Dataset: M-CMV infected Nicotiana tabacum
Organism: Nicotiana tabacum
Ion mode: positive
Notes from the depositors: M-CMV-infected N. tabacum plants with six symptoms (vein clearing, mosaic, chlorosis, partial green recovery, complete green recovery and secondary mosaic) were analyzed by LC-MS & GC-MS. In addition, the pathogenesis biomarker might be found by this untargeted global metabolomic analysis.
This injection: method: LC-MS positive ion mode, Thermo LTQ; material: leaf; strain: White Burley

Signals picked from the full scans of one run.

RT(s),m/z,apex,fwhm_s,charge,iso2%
1,156.9,6.4e4,2,-,-
1,179.0,5.4e4,2,-,-
1,281.1,2.6e4,2,-,-
1,191.9,2.3e4,2,-,-
2,282.0,1.6e4,2,-,-
5,295.5,1.8e4,3,-,-
31,408.5,2.3e4,5,-,-
31,318.8,1.8e4,6,-,-
31,418.5,2.1e4,4,-,-
31,610.3,1.8e4,3,-,-
31,440.5,1.8e4,4,-,-
31,553.1,1.7e4,6,-,-
32,348.5,6.5e4,5,-,-
32,178.0,6.0e4,4,-,-
32,400.3,5.2e4,3,-,-
32,438.5,4.7e4,2,-,-
32,276.7,4.0e4,4,-,-
32,559.3,3.7e4,3,-,-
32,417.2,2.9e4,2,-,-
32,603.2,2.8e4,4,-,-
32,501.1,2.8e4,3,-,-
32,753.0,2.5e4,3,-,-
32,421.8,2.5e4,2,-,-
32,687.6,2.5e4,6,-,-
32,379.9,2.3e4,3,-,-
32,452.4,2.3e4,5,-,-
32,651.0,2.3e4,7,-,-
32,346.2,2.3e4,5,-,-
32,516.0,2.2e4,5,-,-
32,389.7,2.2e4,3,-,-
32,532.9,2.1e4,3,-,-
32,458.1,2.1e4,8,-,-
32,684.4,2.1e4,2,-,-
32,364.9,2.1e4,2,-,-
32,274.0,2.1e4,4,-,-
32,332.7,2.0e4,5,-,-
32,537.1,1.9e4,3,-,-
32,733.0,1.9e4,6,-,-
32,966.8,1.7e4,5,-,-
32,428.8,1.7e4,4,-,-
